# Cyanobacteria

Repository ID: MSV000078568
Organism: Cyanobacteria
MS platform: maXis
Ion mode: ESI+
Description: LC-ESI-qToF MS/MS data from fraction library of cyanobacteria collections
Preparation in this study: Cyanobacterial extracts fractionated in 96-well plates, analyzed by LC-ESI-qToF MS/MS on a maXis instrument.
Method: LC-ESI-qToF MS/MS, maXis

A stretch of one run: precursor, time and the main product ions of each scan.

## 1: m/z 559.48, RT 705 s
ABUNDANT (20-100%): m/z 559.37	559.52
LESS ABUNDANT (5-20%): m/z 158.96	259.88	357.13	357.16	373.89	492.95	520.33	554.70

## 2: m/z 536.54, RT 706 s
ABUNDANT (20-100%): m/z 536.58
LESS ABUNDANT (5-20%): m/z 188.98	268.29	282.27	282.31	284.30	533.85	534.55	534.79	536.43

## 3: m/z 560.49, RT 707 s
ABUNDANT (20-100%): m/z 558.56	560.52
LESS ABUNDANT (5-20%): m/z 242.99	284.85	355.09	355.28	357.14	488.49	493.24	560.39

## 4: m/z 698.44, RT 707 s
ABUNDANT (20-100%): m/z 226.95	362.92	430.92	698.49
LESS ABUNDANT (5-20%): m/z 158.97	311.29	498.90	566.89	634.88	664.42

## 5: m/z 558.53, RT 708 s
ABUNDANT (20-100%): m/z 226.95	558.56
LESS ABUNDANT (5-20%): m/z 158.96	158.99	289.21	353.12	357.14	382.93	420.88	558.48

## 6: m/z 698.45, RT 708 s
ABUNDANT (20-100%): m/z 158.96	226.95	430.92	566.89	698.48
LESS ABUNDANT (5-20%): m/z 203.68	362.93	431.92	696.01	696.66

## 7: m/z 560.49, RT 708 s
ABUNDANT (20-100%): m/z 558.55	560.52
LESS ABUNDANT (5-20%): m/z 226.95	339.85	371.16	420.87	440.24	525.36	539.78	560.38

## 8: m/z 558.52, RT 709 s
ABUNDANT (20-100%): m/z 558.56
LESS ABUNDANT (5-20%): m/z 226.96	352.90	555.55
LOW ABUNDANCE (0-5%): m/z 362.93	407.58	425.14	555.84	558.49	558.72

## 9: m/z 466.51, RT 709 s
ABUNDANT (20-100%): m/z 466.53
LESS ABUNDANT (5-20%): m/z 90.97	129.99	218.04	226.95	242.29	267.15	268.30	464.47	466.31

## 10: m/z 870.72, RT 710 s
ABUNDANT (20-100%): m/z 226.95	362.93	430.91	634.87
LESS ABUNDANT (5-20%): m/z 158.96	207.08	498.90	566.89	635.85	702.85

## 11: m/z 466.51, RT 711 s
ABUNDANT (20-100%): m/z 466.53
LESS ABUNDANT (5-20%): m/z 211.20	214.26	226.96	242.28	265.97	292.03	345.02	429.10	466.31

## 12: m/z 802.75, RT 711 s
ABUNDANT (20-100%): m/z 146.12	226.95	362.93	430.91
LESS ABUNDANT (5-20%): m/z 133.97	137.11	500.91	523.46	566.88	600.51

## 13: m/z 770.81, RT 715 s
ABUNDANT (20-100%): m/z 226.95	362.93	430.91	498.90	566.89
LESS ABUNDANT (5-20%): m/z 100.19	158.96	567.90	702.86	703.84

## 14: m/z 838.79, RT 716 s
ABUNDANT (20-100%): m/z 226.95	362.93	430.91	566.89	634.87	702.86
LESS ABUNDANT (5-20%): m/z 158.97	227.95	346.16	770.85

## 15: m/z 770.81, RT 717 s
ABUNDANT (20-100%): m/z 158.96	226.95	362.93	430.91	498.90	566.89	634.87
LESS ABUNDANT (5-20%): m/z 363.93	500.91	770.85

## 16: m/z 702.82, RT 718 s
ABUNDANT (20-100%): m/z 226.95	362.93	430.91	498.90	566.89
LESS ABUNDANT (5-20%): m/z 158.97	294.94	431.92	432.92	698.99

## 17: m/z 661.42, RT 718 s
ABUNDANT (20-100%): m/z 207.07	225.08	661.46
LESS ABUNDANT (5-20%): m/z 226.95	232.71	549.34	601.45	602.45	658.51	659.51

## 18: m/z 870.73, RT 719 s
ABUNDANT (20-100%): m/z 226.95	362.93	430.91	498.90	634.88
LESS ABUNDANT (5-20%): m/z 158.96	158.98	294.96	566.89	868.56

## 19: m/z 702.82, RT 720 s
ABUNDANT (20-100%): m/z 226.95	362.93	430.92	566.89
LESS ABUNDANT (5-20%): m/z 158.96	294.94	431.92	498.90	634.88	702.87

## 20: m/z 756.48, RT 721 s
ABUNDANT (20-100%): m/z 226.95	756.53
LESS ABUNDANT (5-20%): m/z 235.14	248.11	362.93	430.91	624.87	686.44	692.82	753.52

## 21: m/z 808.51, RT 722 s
ABUNDANT (20-100%): m/z 146.12	226.95	806.59
LESS ABUNDANT (5-20%): m/z 147.12	430.86	430.92	457.85	540.88	805.58	808.53

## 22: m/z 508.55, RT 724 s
ABUNDANT (20-100%): m/z 508.58
LESS ABUNDANT (5-20%): m/z 226.95	439.16	506.56
LOW ABUNDANCE (0-5%): m/z 237.23	350.08	362.92	440.15	464.53	508.50

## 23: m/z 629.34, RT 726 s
ABUNDANT (20-100%): m/z 158.96	226.95	430.91	625.62	629.37
LESS ABUNDANT (5-20%): m/z 161.14	227.96	357.15	420.89	626.63

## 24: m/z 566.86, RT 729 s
ABUNDANT (20-100%): m/z 158.96	226.95	294.94	362.93	430.91
LESS ABUNDANT (5-20%): m/z 295.94	431.92	498.90	564.61	566.62

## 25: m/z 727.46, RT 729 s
ABUNDANT (20-100%): m/z 685.43	686.44	687.44
LESS ABUNDANT (5-20%): m/z 688.43	727.51
LOW ABUNDANCE (0-5%): m/z 226.96	430.90	683.42	688.45	724.77

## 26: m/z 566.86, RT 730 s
ABUNDANT (20-100%): m/z 158.97	226.95	294.94	362.93	430.91
LESS ABUNDANT (5-20%): m/z 45.84	363.93	431.92	563.90	566.62

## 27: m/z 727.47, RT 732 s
ABUNDANT (20-100%): m/z 685.43	686.44
LESS ABUNDANT (5-20%): m/z 226.95	687.44	727.51
LOW ABUNDANCE (0-5%): m/z 362.93	430.92	688.45	704.44	727.46

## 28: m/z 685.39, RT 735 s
ABUNDANT (20-100%): m/z 685.44
LESS ABUNDANT (5-20%): m/z 590.36	685.53
LOW ABUNDANCE (0-5%): m/z 63.47	226.95	263.18	379.92	554.06	620.46	652.40

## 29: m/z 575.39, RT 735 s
ABUNDANT (20-100%): m/z 575.43
LESS ABUNDANT (5-20%): m/z 293.19	343.18	365.14	439.15	463.30	494.74	573.39	573.59	575.57

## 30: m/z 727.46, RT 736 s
ABUNDANT (20-100%): m/z 685.44	686.44
LESS ABUNDANT (5-20%): m/z 226.95	320.87	687.44	727.51
LOW ABUNDANCE (0-5%): m/z 391.01	669.61	688.44	725.70

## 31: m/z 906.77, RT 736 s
ABUNDANT (20-100%): m/z 226.95	362.92	634.88	702.86
LESS ABUNDANT (5-20%): m/z 158.97	430.91	498.90	566.89	770.85	903.57

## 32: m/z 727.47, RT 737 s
ABUNDANT (20-100%): m/z 685.44	686.44
LESS ABUNDANT (5-20%): m/z 226.95	498.91	687.44	688.45	727.50
LOW ABUNDANCE (0-5%): m/z 114.73	685.55	688.85

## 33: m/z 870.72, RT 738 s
ABUNDANT (20-100%): m/z 226.95	430.91	566.89
LESS ABUNDANT (5-20%): m/z 158.97	221.42	228.96	326.12	362.93	498.90	867.56

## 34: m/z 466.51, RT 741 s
ABUNDANT (20-100%): m/z 466.54
LOW ABUNDANCE (0-5%): m/z 80.17	242.29	265.97	270.31	320.17	421.56	464.37	466.35	466.81

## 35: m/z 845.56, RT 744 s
ABUNDANT (20-100%): m/z 845.61
LESS ABUNDANT (5-20%): m/z 129.49	158.96	226.95	331.26	430.92	573.81	841.67	842.68	845.74

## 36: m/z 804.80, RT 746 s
ABUNDANT (20-100%): m/z 146.12	226.95	362.93	430.91	498.91
LESS ABUNDANT (5-20%): m/z 250.71	294.94	430.06	702.87	802.65

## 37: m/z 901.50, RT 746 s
ABUNDANT (20-100%): m/z 226.95	430.91	452.48	634.87	901.55
LESS ABUNDANT (5-20%): m/z 498.90	566.89	767.78	770.86	884.54

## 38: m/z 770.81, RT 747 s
ABUNDANT (20-100%): m/z 158.96	226.95	362.93	430.92	498.90	566.89
LESS ABUNDANT (5-20%): m/z 227.34	294.94	634.88	702.87

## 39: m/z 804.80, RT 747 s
ABUNDANT (20-100%): m/z 146.12	158.96	226.95	430.91	801.59	802.59
LESS ABUNDANT (5-20%): m/z 242.92	362.93	566.87	634.88

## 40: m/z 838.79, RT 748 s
ABUNDANT (20-100%): m/z 158.97	226.95	362.93	430.92	702.86
LESS ABUNDANT (5-20%): m/z 294.94	498.90	566.89	634.87	770.85

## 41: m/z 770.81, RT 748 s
ABUNDANT (20-100%): m/z 226.95	362.93	430.92	498.90	566.89
LESS ABUNDANT (5-20%): m/z 158.97	431.92	567.90	634.87	702.86

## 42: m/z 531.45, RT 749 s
ABUNDANT (20-100%): m/z 158.96	226.95	362.93	531.49
LESS ABUNDANT (5-20%): m/z 271.13	430.90	528.53	531.36	531.53	531.70

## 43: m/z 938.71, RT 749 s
ABUNDANT (20-100%): m/z 226.95	294.94	634.89
LESS ABUNDANT (5-20%): m/z 158.97	227.96	430.92	566.89	635.88	702.87	938.87

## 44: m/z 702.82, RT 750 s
ABUNDANT (20-100%): m/z 226.95	362.93	430.92	566.89
LESS ABUNDANT (5-20%): m/z 158.96	294.94	431.91	498.90	634.87	699.50

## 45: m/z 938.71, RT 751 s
ABUNDANT (20-100%): m/z 226.95	362.93
LESS ABUNDANT (5-20%): m/z 63.68	158.96	227.95	430.91	494.57	498.90	566.88	634.87

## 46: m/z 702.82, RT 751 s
ABUNDANT (20-100%): m/z 158.96	226.95	362.93	430.91	498.90	566.89
LESS ABUNDANT (5-20%): m/z 294.94	431.92	499.90	634.87
